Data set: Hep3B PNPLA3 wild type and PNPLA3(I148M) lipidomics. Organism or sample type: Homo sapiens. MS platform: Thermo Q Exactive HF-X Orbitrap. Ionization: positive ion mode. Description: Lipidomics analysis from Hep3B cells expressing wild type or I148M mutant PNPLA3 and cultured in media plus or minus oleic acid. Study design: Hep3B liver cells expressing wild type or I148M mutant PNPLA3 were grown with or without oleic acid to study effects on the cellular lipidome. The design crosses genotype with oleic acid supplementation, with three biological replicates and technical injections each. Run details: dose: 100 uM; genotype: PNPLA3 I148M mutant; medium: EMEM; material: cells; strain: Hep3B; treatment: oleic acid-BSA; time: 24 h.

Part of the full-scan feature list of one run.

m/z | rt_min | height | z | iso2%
916.6390 | 20.08 | 2.6e6 | - | -
658.5952 | 20.08 | 1.7e6 | - | -
964.9100 | 20.08 | 1.2e6 | - | -
683.6080 | 20.09 | 4.1e6 | - | -
1006.8407 | 20.09 | 2.9e6 | - | -
679.5656 | 20.09 | 2.2e6 | - | -
966.8437 | 20.11 | 3.9e6 | - | -
965.8287 | 20.11 | 2.9e6 | - | -
231.2027 | 20.12 | 3.2e6 | - | -
231.1956 | 20.12 | 3.0e6 | - | -
934.7920 | 20.12 | 2.9e6 | - | -
1770.5443 | 20.12 | 2.0e6 | - | -
203.5040 | 20.12 | 1.9e6 | - | -
231.4530 | 20.12 | 1.9e6 | - | -
1819.5674 | 20.12 | 1.8e6 | - | -
1863.5439 | 20.12 | 1.7e6 | - | -
907.7745 | 20.14 | 7.2e6 | 1 | 29
1836.5294 | 20.14 | 2.8e6 | 1 | -
919.7139 | 20.14 | 2.7e6 | 1 | -
1810.5179 | 20.14 | 1.6e6 | - | -
651.5342 | 20.15 | 6.8e6 | 1 | -
599.5034 | 20.15 | 6.2e6 | - | -
916.6278 | 20.15 | 5.5e6 | - | -
933.0815 | 20.15 | 5.3e6 | - | -
214.4750 | 20.15 | 4.7e6 | - | -
1883.5990 | 20.15 | 3.9e6 | 1 | 68
917.6193 | 20.15 | 3.9e6 | - | -
1811.5119 | 20.15 | 3.2e6 | - | -
1007.8463 | 20.15 | 2.4e6 | - | -
924.2998 | 20.15 | 1.7e6 | - | -
224.6922 | 20.15 | 1.7e6 | - | -
881.7527 | 20.17 | 5.4e6 | - | -
687.6301 | 20.17 | 2.5e6 | - | -
224.6980 | 20.17 | 2.3e6 | - | -
526.4309 | 20.17 | 2.2e6 | - | -
384.3254 | 20.17 | 1.4e6 | - | -
1703.5065 | 20.20 | 4.2e6 | - | -
214.4723 | 20.21 | 6.0e6 | - | -
856.0492 | 20.21 | 5.2e6 | - | -
875.8666 | 20.21 | 4.4e6 | - | -
904.7970 | 20.21 | 3.9e6 | - | -
212.1887 | 20.21 | 2.7e6 | - | -
831.7409 | 20.21 | 2.1e6 | - | -
212.4395 | 20.21 | 1.9e6 | - | -
841.5836 | 20.23 | 5.1e6 | - | -
1711.4861 | 20.23 | 5.0e6 | - | -
883.4188 | 20.23 | 5.0e6 | - | -
842.5759 | 20.23 | 3.0e6 | - | -
937.8047 | 20.24 | 5.8e6 | - | -
868.2556 | 20.24 | 5.8e6 | - | -
857.7586 | 20.24 | 4.7e6 | - | -
1737.4961 | 20.24 | 4.1e6 | - | -
218.6920 | 20.24 | 4.0e6 | - | -
218.6984 | 20.24 | 3.5e6 | - | -
218.9487 | 20.24 | 2.3e6 | - | -
218.9432 | 20.26 | 2.8e6 | - | -
212.1937 | 20.26 | 2.6e6 | - | -
302.7930 | 20.28 | 2.2e6 | - | -
225.2019 | 20.29 | 2.2e6 | - | -
339.2891 | 20.29 | 2.0e6 | - | -
908.7638 | 20.30 | 4.7e6 | - | -
892.9433 | 20.30 | 4.3e6 | - | -
1833.5845 | 20.30 | 3.8e6 | 1 | -
827.7096 | 20.30 | 2.9e6 | - | -
225.1960 | 20.30 | 2.6e6 | - | -
225.4471 | 20.30 | 1.8e6 | - | -
1764.5134 | 20.32 | 2.1e6 | - | -
931.8161 | 20.33 | 3.3e6 | - | -
1738.5012 | 20.33 | 3.0e6 | - | -
1755.5364 | 20.33 | 2.5e6 | - | -
1788.5275 | 20.33 | 1.5e6 | - | -
895.7147 | 20.35 | 3.8e6 | 1 | -
1693.5216 | 20.35 | 2.8e6 | 1 | 94
861.7708 | 20.35 | 2.4e6 | - | -
1763.5148 | 20.37 | 2.8e6 | - | -
1770.5579 | 20.37 | 2.5e6 | - | -
918.6219 | 20.37 | 1.8e6 | - | -
1789.5257 | 20.38 | 2.3e6 | - | -
231.7064 | 20.38 | 2.0e6 | - | -
1026.8465 | 20.39 | 7.2e6 | 1 | -
909.7856 | 20.39 | 6.6e6 | 1 | -
982.8398 | 20.39 | 6.6e6 | - | -
947.7434 | 20.39 | 4.0e6 | 1 | -
231.6995 | 20.39 | 2.3e6 | - | -
702.6512 | 20.39 | 2.0e6 | - | -
570.4573 | 20.39 | 1.9e6 | - | -
658.5098 | 20.39 | 1.6e6 | - | -
956.8253 | 20.41 | 5.6e6 | 1 | -
883.7745 | 20.41 | 4.2e6 | - | -
274.2737 | 20.41 | 2.8e6 | - | -
614.4833 | 20.41 | 1.7e6 | - | -
683.6561 | 20.41 | 1.6e6 | - | -
834.7539 | 20.41 | 1.5e6 | - | -
1814.5397 | 20.41 | 1.4e6 | 1 | -
665.5972 | 20.42 | 3.4e6 | - | -
921.7292 | 20.42 | 3.1e6 | - | -
990.8489 | 20.42 | 2.8e6 | 1 | -
963.9051 | 20.44 | 2.1e6 | - | -
701.6539 | 20.44 | 1.6e6 | - | -
1750.5095 | 20.44 | 1.5e6 | - | -
1719.5367 | 20.46 | 6.0e6 | 1 | 90
944.8266 | 20.46 | 5.6e6 | 1 | -
1847.5978 | 20.46 | 4.1e6 | 1 | -
909.7312 | 20.46 | 2.8e6 | - | -
981.7869 | 20.46 | 2.3e6 | - | -
222.2020 | 20.46 | 1.8e6 | - | -
222.1961 | 20.46 | 1.7e6 | - | -
313.3210 | 20.46 | 1.6e6 | - | -
700.6063 | 20.46 | 1.6e6 | - | -
968.8817 | 20.46 | 1.4e6 | - | -
1821.5866 | 20.47 | 4.4e6 | 1 | -
1739.5091 | 20.47 | 3.3e6 | - | -
1713.4978 | 20.47 | 2.7e6 | - | -
369.3506 | 20.47 | 2.2e6 | - | -
526.4313 | 20.47 | 2.1e6 | - | -
1738.5084 | 20.47 | 1.7e6 | - | -
617.5492 | 20.47 | 1.5e6 | - | -
702.5374 | 20.47 | 1.1e6 | - | -
918.8125 | 20.48 | 6.3e6 | 1 | -
883.7149 | 20.48 | 3.8e6 | - | -
1795.5697 | 20.50 | 5.0e6 | 1 | -
654.5535 | 20.50 | 3.2e6 | - | -
537.4874 | 20.51 | 7.2e6 | 1 | -
1655.5057 | 20.51 | 5.3e6 | 1 | -
841.7242 | 20.51 | 5.2e6 | 1 | -
1770.5594 | 20.51 | 3.7e6 | - | -
955.7766 | 20.51 | 3.5e6 | 1 | -
1861.6158 | 20.53 | 7.0e6 | 1 | -
1835.5965 | 20.53 | 5.6e6 | - | -
683.6082 | 20.53 | 4.7e6 | 1 | -
665.6546 | 20.53 | 4.6e6 | - | -
551.5029 | 20.53 | 4.2e6 | - | -
1860.6039 | 20.53 | 3.8e6 | - | -
657.5922 | 20.53 | 2.8e6 | - | -
992.8601 | 20.53 | 2.0e6 | - | -
746.6598 | 20.53 | 1.9e6 | - | -
482.4050 | 20.53 | 1.3e6 | - | -
965.8355 | 20.55 | 5.5e6 | - | -
1885.6163 | 20.55 | 4.1e6 | 1 | -
667.6125 | 20.55 | 3.8e6 | 1 | -
1911.6353 | 20.55 | 2.6e6 | 1 | -
985.8813 | 20.55 | 2.4e6 | - | -
658.5954 | 20.55 | 1.9e6 | - | -
615.5343 | 20.55 | 1.5e6 | - | -
1034.8718 | 20.56 | 7.6e6 | 1 | 34
999.7778 | 20.56 | 6.0e6 | - | -
1849.6133 | 20.56 | 4.4e6 | 1 | 104
699.6032 | 20.56 | 2.8e6 | - | -
244.9650 | 20.56 | 1.6e6 | - | -
961.8210 | 20.57 | 7.3e6 | 1 | -
1000.7801 | 20.57 | 6.0e6 | 1 | -
1020.8918 | 20.57 | 4.1e6 | - | -
1019.8777 | 20.57 | 2.9e6 | - | -
244.7146 | 20.57 | 2.6e6 | - | -
993.8609 | 20.57 | 2.4e6 | - | -
244.7071 | 20.57 | 2.4e6 | - | -
1875.6301 | 20.57 | 2.4e6 | 1 | 88
666.6588 | 20.57 | 1.9e6 | - | -
663.4533 | 20.57 | 1.8e6 | - | -
244.9581 | 20.57 | 1.7e6 | - | -
935.8056 | 20.59 | 5.8e6 | 1 | -
745.6565 | 20.59 | 3.6e6 | - | -
994.8729 | 20.60 | 2.8e6 | - | -
961.4929 | 20.60 | 2.5e6 | - | -
944.2866 | 20.60 | 2.5e6 | - | -
238.2035 | 20.60 | 1.8e6 | - | -
658.5097 | 20.60 | 1.0e6 | - | -
653.5496 | 20.62 | 7.4e6 | - | -
973.7617 | 20.62 | 5.5e6 | 1 | -
718.6459 | 20.62 | 2.5e6 | - | -
631.5656 | 20.62 | 2.3e6 | - | -
238.2102 | 20.62 | 1.6e6 | - | -
931.7729 | 20.64 | 6.1e6 | - | -
966.8473 | 20.64 | 5.8e6 | 1 | -
824.7687 | 20.64 | 3.2e6 | - | -
666.6010 | 20.64 | 2.9e6 | - | -
958.8408 | 20.65 | 6.8e6 | - | -
923.7452 | 20.65 | 5.2e6 | 1 | -
1794.5620 | 20.66 | 4.9e6 | - | -
903.0422 | 20.66 | 4.2e6 | - | -
225.9569 | 20.66 | 3.8e6 | - | -
885.7893 | 20.68 | 7.3e6 | 1 | -
225.7064 | 20.68 | 5.3e6 | - | -
225.8277 | 20.68 | 2.6e6 | - | -
225.6995 | 20.70 | 6.5e6 | - | -
1785.5823 | 20.70 | 5.2e6 | 1 | -
896.9165 | 20.70 | 3.0e6 | - | -
225.9505 | 20.71 | 3.8e6 | - | -
302.7945 | 20.71 | 3.1e6 | - | -
1767.5453 | 20.73 | 2.4e6 | - | -
884.4441 | 20.74 | 7.1e6 | - | -
870.2473 | 20.74 | 4.9e6 | - | -
885.4593 | 20.74 | 4.7e6 | - | -
219.1961 | 20.74 | 3.8e6 | - | -
219.4471 | 20.74 | 3.1e6 | - | -
219.4525 | 20.74 | 2.6e6 | - | -
219.2019 | 20.76 | 3.0e6 | - | -
302.7890 | 20.76 | 2.6e6 | - | -
575.5027 | 20.79 | 6.7e6 | 1 | -
855.7413 | 20.79 | 6.4e6 | - | -
1715.5103 | 20.79 | 2.5e6 | - | -
629.5497 | 20.80 | 6.8e6 | - | -
549.4869 | 20.80 | 6.0e6 | 1 | -
856.7435 | 20.80 | 5.7e6 | - | -
1741.5263 | 20.80 | 3.0e6 | - | -
1056.8933 | 20.80 | 2.9e6 | 1 | -
829.7236 | 20.82 | 5.1e6 | 1 | -
1697.5537 | 20.82 | 4.8e6 | 1 | 52
1031.8818 | 20.82 | 3.1e6 | - | -
579.5341 | 20.83 | 7.6e6 | 1 | -
1749.5846 | 20.83 | 7.1e6 | 1 | 70
601.5183 | 20.83 | 6.4e6 | 1 | -
958.8542 | 20.83 | 5.7e6 | - | -
923.7446 | 20.83 | 2.6e6 | - | -
1775.6000 | 20.85 | 7.3e6 | 1 | 85
1723.5662 | 20.85 | 4.4e6 | 1 | 81
655.5659 | 20.85 | 3.0e6 | - | -
383.3301 | 20.85 | 2.8e6 | - | -
668.6160 | 20.85 | 2.5e6 | - | -
909.7774 | 20.85 | 2.3e6 | - | -
1018.8767 | 20.85 | 1.4e6 | - | -
658.5091 | 20.85 | 1.4e6 | - | -
1839.6317 | 20.86 | 6.3e6 | 1 | 96
496.4200 | 20.86 | 1.1e6 | - | -
1865.6473 | 20.88 | 6.6e6 | 1 | 66
719.6476 | 20.88 | 1.5e6 | - | -
245.2179 | 20.88 | 1.4e6 | - | -
682.6529 | 20.89 | 7.3e6 | - | -
1944.6961 | 20.89 | 6.8e6 | 1 | -
681.5807 | 20.89 | 6.2e6 | 1 | -
1891.6598 | 20.89 | 4.7e6 | 1 | 103
1036.8876 | 20.89 | 4.4e6 | 1 | -
1917.6758 | 20.89 | 4.3e6 | 1 | 102
1002.7952 | 20.89 | 3.9e6 | - | -
1001.7933 | 20.89 | 3.4e6 | - | -
245.2112 | 20.89 | 1.4e6 | - | -
690.6178 | 20.90 | 7.4e6 | 1 | -
840.7911 | 20.90 | 7.0e6 | - | -
933.7875 | 20.90 | 6.9e6 | 1 | -
959.8007 | 20.90 | 6.2e6 | 1 | 34
862.7837 | 20.90 | 4.0e6 | - | -
963.8359 | 20.90 | 3.6e6 | 1 | -
666.6005 | 20.90 | 2.6e6 | - | -
627.5340 | 20.90 | 2.2e6 | - | -
963.9047 | 20.90 | 1.9e6 | - | -
937.8212 | 20.90 | 1.8e6 | - | -
949.7600 | 20.90 | 1.6e6 | 1 | -
759.6724 | 20.90 | 1.4e6 | - | -
229.2099 | 20.90 | 1.1e6 | - | -
438.3786 | 20.90 | 1.1e6 | - | -
1853.6458 | 20.92 | 7.0e6 | 1 | 86
1363.2020 | 20.92 | 4.5e6 | 1 | -
972.8563 | 20.92 | 3.7e6 | 1 | -
863.7881 | 20.92 | 3.6e6 | - | -
937.7611 | 20.92 | 2.9e6 | 1 | -
975.7761 | 20.92 | 2.0e6 | 1 | -
632.5678 | 20.92 | 2.0e6 | - | -
912.8073 | 20.92 | 1.3e6 | - | -
1807.5757 | 20.92 | 1.0e6 | - | -
1801.6150 | 20.93 | 6.4e6 | 1 | 106
891.9016 | 20.95 | 4.5e6 | - | -
891.7165 | 20.95 | 4.4e6 | - | -
313.3208 | 20.95 | 1.7e6 | - | -
911.7454 | 20.97 | 5.7e6 | 1 | -
1030.8791 | 20.97 | 3.8e6 | - | -
883.0996 | 20.97 | 3.4e6 | - | -
898.6348 | 20.97 | 3.2e6 | - | -
1589.4163 | 20.97 | 2.8e6 | 1 | 58
589.5185 | 20.97 | 2.8e6 | 1 | -
1769.5597 | 20.97 | 2.7e6 | 1 | -
683.6565 | 20.97 | 2.0e6 | - | -
222.6999 | 20.97 | 1.9e6 | - | -
482.4050 | 20.97 | 1.6e6 | - | -
222.7061 | 20.97 | 1.6e6 | - | -
834.7907 | 20.97 | 1.6e6 | - | -
874.7887 | 20.97 | 1.6e6 | - | -
1742.5407 | 20.98 | 2.0e6 | 1 | -
885.7307 | 20.99 | 5.2e6 | 1 | -
563.5028 | 20.99 | 4.4e6 | 1 | -
1563.3986 | 20.99 | 3.8e6 | 1 | 56
699.6022 | 20.99 | 3.1e6 | 1 | -
526.4308 | 20.99 | 1.8e6 | - | -
1416.2369 | 20.99 | 1.5e6 | - | -
1717.5274 | 20.99 | 1.5e6 | - | -
216.1962 | 20.99 | 1.3e6 | - | -
920.8250 | 21.01 | 6.4e6 | 1 | 26
1685.5533 | 21.01 | 3.1e6 | - | -
857.4178 | 21.01 | 2.4e6 | - | -
872.2800 | 21.01 | 2.0e6 | - | -
274.2735 | 21.01 | 2.0e6 | - | -
725.6870 | 21.01 | 1.5e6 | - | -
964.9095 | 21.01 | 1.4e6 | - | -
707.6000 | 21.01 | 1.4e6 | - | -
1027.9116 | 21.01 | 1.4e6 | - | -
989.8514 | 21.01 | 1.3e6 | - | -
282.2787 | 21.01 | 1.1e6 | - | -
703.6543 | 21.01 | 1.1e6 | - | -
843.7407 | 21.03 | 7.1e6 | 1 | -
551.5028 | 21.03 | 5.5e6 | 1 | -
683.6077 | 21.03 | 5.0e6 | 1 | -
579.5336 | 21.03 | 3.7e6 | 1 | -
1062.9040 | 21.03 | 3.1e6 | 1 | -
1027.8074 | 21.03 | 2.9e6 | 1 | -
663.4527 | 21.03 | 2.3e6 | - | -
859.7153 | 21.03 | 1.8e6 | - | -
419.3149 | 21.03 | 1.6e6 | - | -
669.6270 | 21.03 | 9.7e5 | - | -
537.5350 | 21.03 | 6.7e5 | - | -
933.7878 | 21.04 | 5.6e6 | 1 | -
729.6575 | 21.04 | 2.1e6 | 1 | -
949.7616 | 21.04 | 1.9e6 | - | -
1918.6828 | 21.04 | 1.8e6 | 1 | -
1892.6632 | 21.04 | 1.8e6 | - | -
512.4154 | 21.04 | 1.4e6 | - | -
600.4678 | 21.04 | 9.5e5 | - | -
745.6553 | 21.06 | 6.1e6 | 1 | -
1036.8900 | 21.06 | 4.5e6 | 1 | -
723.6005 | 21.06 | 3.8e6 | 1 | -
1002.7970 | 21.06 | 2.4e6 | 1 | -
666.6578 | 21.06 | 1.9e6 | - | -
679.5657 | 21.06 | 1.4e6 | - | -
760.5827 | 21.06 | 1.4e6 | - | -
786.5999 | 21.06 | 8.8e5 | - | -
370.3545 | 21.07 | 5.7e6 | - | -
1058.9092 | 21.07 | 4.4e6 | 1 | -
963.8368 | 21.07 | 1.8e6 | - | -
994.8772 | 21.08 | 6.6e6 | 1 | 32
665.5978 | 21.08 | 4.8e6 | - | -
681.5809 | 21.08 | 1.6e6 | - | -
1815.6293 | 21.08 | 1.6e6 | - | -
951.7764 | 21.10 | 7.7e6 | 1 | 22
972.8920 | 21.10 | 5.2e6 | 1 | -
1893.6767 | 21.10 | 5.0e6 | 1 | -
570.4570 | 21.10 | 2.1e6 | - | -
971.8795 | 21.11 | 4.5e6 | - | -
913.8205 | 21.11 | 4.0e6 | - | -
232.7143 | 21.11 | 3.7e6 | - | -
232.9581 | 21.11 | 2.9e6 | - | -
232.9649 | 21.11 | 2.4e6 | - | -
232.8356 | 21.11 | 1.8e6 | - | -
940.2283 | 21.13 | 7.5e6 | - | -
204.8471 | 21.13 | 7.4e6 | 3 | -
923.5841 | 21.13 | 7.1e6 | - | -
205.0701 | 21.13 | 5.8e6 | - | -
204.9648 | 21.13 | 5.3e6 | - | -
232.7070 | 21.13 | 4.2e6 | - | -
204.8533 | 21.13 | 4.0e6 | - | -
205.0761 | 21.13 | 3.3e6 | - | -
201.9622 | 21.14 | 2.5e6 | - | -
913.8633 | 21.16 | 6.2e6 | - | -
214.4707 | 21.16 | 6.2e6 | - | -
202.0681 | 21.16 | 6.1e6 | - | -
897.9134 | 21.16 | 5.9e6 | - | -
201.9567 | 21.16 | 4.5e6 | 3 | -
1823.6120 | 21.16 | 4.1e6 | 1 | -
1871.6816 | 21.16 | 4.1e6 | 1 | -
202.1796 | 21.16 | 4.0e6 | - | -
202.0739 | 21.16 | 3.9e6 | - | -
556.4415 | 21.16 | 1.4e6 | - | -
960.8577 | 21.17 | 7.2e6 | 1 | -
226.4545 | 21.17 | 2.6e6 | - | -
1797.5916 | 21.19 | 5.2e6 | - | -
226.2036 | 21.19 | 3.5e6 | - | -
925.7625 | 21.19 | 3.5e6 | 1 | -
226.2102 | 21.19 | 2.9e6 | - | -
226.4610 | 21.19 | 1.8e6 | - | -
1771.5775 | 21.22 | 3.7e6 | 1 | -
886.4858 | 21.22 | 3.5e6 | 1 | -
871.2474 | 21.22 | 3.1e6 | - | -
219.6999 | 21.22 | 2.3e6 | - | -
219.9510 | 21.22 | 1.7e6 | - | -
1745.5557 | 21.23 | 4.4e6 | - | -
899.7440 | 21.23 | 4.3e6 | 1 | -
640.6032 | 21.23 | 3.2e6 | 1 | -
1527.4013 | 21.23 | 2.7e6 | 1 | 88
872.2377 | 21.23 | 2.4e6 | - | -
219.7061 | 21.23 | 1.8e6 | - | -
878.3343 | 21.23 | 1.6e6 | - | -
934.8430 | 21.25 | 7.0e6 | - | -
1501.3861 | 21.25 | 6.0e6 | 1 | 64
1719.5448 | 21.25 | 3.9e6 | - | -
1475.3688 | 21.25 | 3.1e6 | 1 | -
1780.6339 | 21.25 | 1.4e6 | - | -
943.8490 | 21.26 | 2.2e6 | - | -
1754.6186 | 21.26 | 2.0e6 | - | -
861.1424 | 21.26 | 1.6e6 | - | -
213.1963 | 21.26 | 1.5e6 | - | -
908.8252 | 21.28 | 7.1e6 | 1 | -
873.7306 | 21.28 | 4.6e6 | 1 | -
860.1238 | 21.28 | 3.3e6 | - | -
845.5715 | 21.28 | 3.2e6 | - | -
1553.4179 | 21.28 | 1.2e6 | 1 | -
213.4524 | 21.28 | 1.1e6 | - | -
994.8782 | 21.29 | 5.9e6 | 1 | -
671.5736 | 21.29 | 2.6e6 | 1 | -
936.8065 | 21.29 | 2.3e6 | - | -
1020.8968 | 21.29 | 1.4e6 | - | -
384.3254 | 21.29 | 1.1e6 | - | -
256.2631 | 21.29 | 1.0e6 | - | -
1064.9185 | 21.29 | 1.0e6 | 1 | -
